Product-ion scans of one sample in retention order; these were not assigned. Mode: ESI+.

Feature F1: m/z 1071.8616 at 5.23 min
<pre>
169.1353 = 2502
183.1493 = 5996
197.1266 = 2473
198.1240 = 2285
211.1428 = 5942
226.1191 = 10000
226.1577 = 1852
323.1755 = 3547
327.1638 = 2363
354.1749 = 3481
436.2559 = 2563
453.2470 = 3337
470.2452 = 1818
511.2864 = 3372
533.3052 = 1843
572.3244 = 1774
598.3008 = 3347
624.3705 = 3142
640.3722 = 1796
640.8802 = 1818
862.4691 = 1909
894.4826 = 1992
</pre>

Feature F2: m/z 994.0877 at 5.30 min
<pre>
169.1309 = 1775
183.1480 = 6045
198.1228 = 2681
207.1099 = 2673
211.1467 = 4131
226.1191 = 10000
226.1543 = 2047
240.0983 = 1748
268.1291 = 2925
318.1439 = 1620
323.1733 = 2783
339.2061 = 1616
340.1605 = 2047
354.1744 = 2214
367.2308 = 1866
381.2074 = 1765
436.2558 = 2769
452.2889 = 2202
453.2529 = 2158
511.2883 = 2466
578.3096 = 2131
624.3749 = 2690
</pre>

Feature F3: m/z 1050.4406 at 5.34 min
<pre>
169.0981 = 1693
169.1335 = 2141
183.1474 = 1837
197.1258 = 1344
198.1252 = 2191
207.1107 = 1555
211.1428 = 4141
226.1199 = 10000
226.1539 = 1797
227.1184 = 2003
245.1333 = 1707
323.1759 = 2352
324.2326 = 1599
340.1686 = 1671
354.1801 = 1738
426.2273 = 1456
453.2464 = 1980
480.3258 = 1456
566.3223 = 1501
578.2986 = 1326
598.3032 = 2388
624.3693 = 2106
</pre>

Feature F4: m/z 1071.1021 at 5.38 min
<pre>
110.0712 = 1737
183.1487 = 2935
211.1427 = 4089
226.1192 = 10000
227.1174 = 1737
280.1678 = 1494
323.1666 = 1810
327.1654 = 3286
354.1825 = 1974
426.2454 = 1512
436.2567 = 2874
453.2469 = 1635
470.2375 = 1798
470.2623 = 1573
511.2795 = 2145
533.3066 = 2308
598.2932 = 2072
624.3658 = 1616
640.8897 = 1573
697.3632 = 1798
873.5757 = 1451
1059.6050 = 1786
</pre>

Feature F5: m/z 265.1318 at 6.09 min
<pre>
151.0892 = 205
179.0199 = 200
192.0264 = 193
199.0262 = 207
203.0562 = 223
211.1013 = 1240
229.1085 = 1875
230.1196 = 782
247.1205 = 4805
248.1224 = 596
249.0846 = 212
265.1312 = 10000
</pre>

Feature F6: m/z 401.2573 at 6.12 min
<pre>
211.1009 = 646
229.1115 = 2098
247.1217 = 4883
248.1257 = 433
265.1323 = 10000
266.1364 = 1216
283.1429 = 926
</pre>

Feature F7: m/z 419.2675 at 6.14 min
<pre>
211.1002 = 988
229.1109 = 2097
247.1210 = 6455
248.1242 = 726
265.1318 = 10000
266.1364 = 814
283.1428 = 1273
</pre>

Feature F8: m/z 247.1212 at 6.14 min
<pre>
112.9936 = 1178
129.0193 = 1509
133.0680 = 2213
136.1181 = 1164
141.0286 = 1537
170.0270 = 1494
171.0017 = 1178
175.1183 = 1437
191.0239 = 1193
211.1013 = 4885
219.0887 = 1193
221.1250 = 1193
229.1086 = 5518
230.1265 = 2156
231.1105 = 1537
247.1202 = 10000
</pre>

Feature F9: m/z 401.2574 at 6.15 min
<pre>
211.1022 = 749
229.1091 = 1587
247.0842 = 547
247.1213 = 5669
248.1246 = 809
249.1546 = 485
265.1314 = 10000
266.1385 = 867
283.1424 = 1437
</pre>

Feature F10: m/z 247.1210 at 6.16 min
<pre>
111.9864 = 4317
112.9935 = 3320
151.0397 = 3799
163.0346 = 3210
169.0132 = 2989
175.0682 = 3542
176.1046 = 3063
177.1162 = 3357
185.9951 = 3690
195.1232 = 3875
208.9397 = 2842
211.1041 = 3912
229.0740 = 5978
229.1087 = 10000
231.1484 = 2989
245.0527 = 3172
</pre>

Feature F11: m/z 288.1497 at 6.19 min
<pre>
84.9746 = 877
97.9946 = 548
100.0363 = 718
130.0742 = 592
131.0755 = 570
162.0100 = 493
165.0837 = 663
195.0165 = 559
204.0319 = 493
211.1017 = 2751
215.0245 = 800
219.9502 = 576
229.1110 = 2786
230.1118 = 647
237.0993 = 526
247.1228 = 5967
265.1329 = 10000
266.1360 = 1963
267.1338 = 559
271.0630 = 515
281.0887 = 493
283.1400 = 1058
</pre>

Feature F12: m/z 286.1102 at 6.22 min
<pre>
81.9525 = 877
104.1083 = 483
107.0851 = 557
109.1038 = 572
126.9420 = 409
128.9892 = 557
134.0943 = 449
179.0700 = 409
188.0593 = 503
201.9034 = 478
211.1021 = 3657
229.1105 = 1242
241.0465 = 636
247.1222 = 7524
248.1283 = 621
265.0609 = 429
265.1324 = 10000
266.1391 = 690
267.1538 = 468
</pre>

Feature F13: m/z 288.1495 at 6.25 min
<pre>
121.0702 = 515
128.9813 = 789
133.0175 = 546
140.9866 = 571
141.0203 = 608
168.8605 = 640
171.0079 = 1266
181.0340 = 546
192.9723 = 571
211.1005 = 1787
217.1408 = 534
229.1135 = 1608
231.0692 = 602
238.9993 = 515
240.9706 = 515
247.1209 = 6362
248.1235 = 875
249.1597 = 875
251.9233 = 658
260.9425 = 596
265.1308 = 10000
266.1402 = 1354
</pre>

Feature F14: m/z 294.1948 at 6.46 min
<pre>
91.0548 = 565
95.0836 = 943
111.0049 = 464
112.9911 = 531
116.9841 = 493
131.0011 = 4797
134.9927 = 1135
149.0122 = 2389
159.1191 = 445
163.0260 = 402
167.0213 = 4438
223.0503 = 1235
239.1346 = 847
239.1679 = 641
240.1299 = 1068
247.1116 = 526
257.1418 = 2881
257.2128 = 1154
265.1291 = 929
275.1541 = 10000
276.1606 = 536
283.0350 = 483
</pre>

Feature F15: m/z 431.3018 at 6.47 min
<pre>
103.0247 = 922
112.0293 = 4023
131.0018 = 2739
133.0639 = 1030
149.0133 = 3398
167.0228 = 4038
185.0302 = 2134
203.1107 = 1636
212.1153 = 1636
223.0469 = 9609
239.1333 = 2423
257.1409 = 2281
257.2140 = 1137
258.1435 = 1090
275.1526 = 9023
276.1566 = 2773
283.0566 = 969
293.1601 = 5415
294.1655 = 1177
294.1987 = 2571
331.1761 = 4966
349.1874 = 10000
</pre>

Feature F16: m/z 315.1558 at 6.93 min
<pre>
105.0347 = 711
146.9951 = 641
149.0602 = 2480
150.0648 = 496
174.9898 = 612
205.0665 = 811
219.1700 = 570
239.1302 = 1906
253.0884 = 484
255.1002 = 484
257.1432 = 2729
261.1349 = 566
267.1082 = 442
269.0949 = 529
271.0997 = 1178
271.2459 = 459
275.1562 = 10000
276.1637 = 665
291.1261 = 1757
293.1611 = 6401
294.1709 = 1356
311.1743 = 703
</pre>

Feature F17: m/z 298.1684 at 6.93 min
<pre>
133.1047 = 526
147.1146 = 486
149.0444 = 406
187.0592 = 414
239.1304 = 2463
240.1283 = 426
257.1437 = 2891
258.1444 = 559
259.1490 = 426
268.1202 = 450
275.1525 = 10000
276.1548 = 2440
277.1559 = 712
283.1471 = 611
293.1629 = 3433
294.1739 = 707
</pre>

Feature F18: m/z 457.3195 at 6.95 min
<pre>
239.1321 = 1096
257.1427 = 2493
275.1532 = 10000
276.1555 = 1209
277.1852 = 510
293.1637 = 4329
294.1671 = 587
311.1739 = 589
</pre>

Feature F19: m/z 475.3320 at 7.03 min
<pre>
239.1307 = 1256
257.1393 = 2213
258.1440 = 583
275.1535 = 10000
276.1537 = 1667
293.1633 = 5098
294.1683 = 728
311.1787 = 505
</pre>

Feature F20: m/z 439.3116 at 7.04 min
<pre>
201.1835 = 453
239.1313 = 1209
257.1436 = 1793
275.1533 = 10000
276.1566 = 1605
293.1648 = 3044
294.1740 = 720
311.1721 = 726
</pre>

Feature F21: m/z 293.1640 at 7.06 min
<pre>
239.1346 = 2654
240.1385 = 762
257.1419 = 3127
258.1476 = 526
275.1514 = 10000
276.1569 = 1097
293.1629 = 4460
</pre>

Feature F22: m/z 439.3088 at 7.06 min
<pre>
239.1311 = 1976
257.1425 = 1379
275.1533 = 10000
276.1560 = 710
293.1635 = 4980
294.1653 = 724
311.1751 = 449
</pre>

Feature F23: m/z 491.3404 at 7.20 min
<pre>
203.0268 = 649
209.0289 = 687
224.1294 = 712
261.0266 = 536
261.1407 = 492
265.1456 = 2377
271.1626 = 630
283.1607 = 6187
284.1624 = 2893
285.1998 = 599
301.1667 = 10000
340.2087 = 656
352.1412 = 630
413.2734 = 504
</pre>

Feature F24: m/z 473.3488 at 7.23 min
<pre>
109.1002 = 460
112.0282 = 1278
131.0004 = 1021
149.0135 = 2021
167.0237 = 3816
185.0327 = 614
211.2056 = 619
217.1259 = 4885
223.0490 = 5210
267.1643 = 1407
285.1749 = 2561
285.2465 = 1007
303.1845 = 10000
304.1856 = 1482
321.1954 = 1849
322.2264 = 4690
322.7365 = 1046
323.2306 = 438
359.2092 = 6084
360.2151 = 935
377.2206 = 4578
378.2240 = 608
</pre>

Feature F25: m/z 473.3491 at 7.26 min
<pre>
95.0846 = 677
112.0289 = 2058
131.0014 = 1525
167.0208 = 1559
185.0347 = 886
217.1281 = 2477
223.0493 = 4563
224.0512 = 775
226.1329 = 837
267.1628 = 1354
285.1731 = 3240
286.1764 = 621
303.1839 = 10000
304.1869 = 1750
321.2038 = 1270
322.2226 = 2988
322.7278 = 1583
341.2007 = 1217
359.2107 = 4412
360.2123 = 663
377.2199 = 2773
473.3436 = 2466
</pre>

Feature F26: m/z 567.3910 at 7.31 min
<pre>
177.1598 = 484
267.1672 = 1246
283.1630 = 677
284.1603 = 834
285.1700 = 1632
301.1702 = 2135
303.1856 = 10000
304.1909 = 1066
305.1845 = 651
321.1943 = 2279
341.2038 = 548
567.3920 = 1598
</pre>

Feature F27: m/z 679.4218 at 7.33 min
<pre>
285.1764 = 3806
286.1747 = 638
303.1844 = 10000
304.1931 = 867
315.1662 = 483
321.1912 = 2087
337.1136 = 565
341.1977 = 2507
359.2094 = 6167
360.2225 = 1674
375.1256 = 742
375.2424 = 764
377.1803 = 828
377.2182 = 1932
378.2026 = 565
395.1843 = 1061
427.8315 = 656
505.3554 = 600
551.4041 = 500
569.4203 = 1954
570.4090 = 850
643.4396 = 703
</pre>

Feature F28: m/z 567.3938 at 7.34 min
<pre>
216.0728 = 855
245.0681 = 778
246.9851 = 594
251.0879 = 827
267.1605 = 1096
283.1533 = 1173
285.1798 = 1462
285.2455 = 1145
301.1664 = 2007
303.1821 = 10000
303.3039 = 643
304.1899 = 1194
315.1646 = 1003
321.1896 = 2764
342.6562 = 806
360.2235 = 629
380.0657 = 671
425.1959 = 671
432.6617 = 679
489.1446 = 707
503.2892 = 615
567.3968 = 3074
</pre>

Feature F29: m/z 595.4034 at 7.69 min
<pre>
317.1788 = 8013
318.1816 = 1243
335.1898 = 10000
336.1931 = 1698
</pre>

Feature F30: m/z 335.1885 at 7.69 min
<pre>
128.9854 = 997
131.0005 = 997
134.9943 = 856
140.9831 = 1018
149.0121 = 1049
153.9921 = 842
156.9881 = 791
157.0199 = 1107
165.0057 = 1255
168.9971 = 1083
170.9746 = 1039
170.9949 = 1606
174.9892 = 1155
189.0069 = 1025
190.9993 = 777
229.0381 = 829
297.1289 = 997
317.1803 = 6191
318.1793 = 1550
329.1161 = 1025
333.1565 = 867
335.1886 = 10000
</pre>

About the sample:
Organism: Homo sapiens
Mass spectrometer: maXis
Study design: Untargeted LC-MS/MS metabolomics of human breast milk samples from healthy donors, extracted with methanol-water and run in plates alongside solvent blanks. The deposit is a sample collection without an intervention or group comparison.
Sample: extract: methanol-water (4:1); clinical group: healthy; material: breast milk; method: positive ESI, C18 RP-UPLC, maXis Impact, 10 uL injection
MassIVE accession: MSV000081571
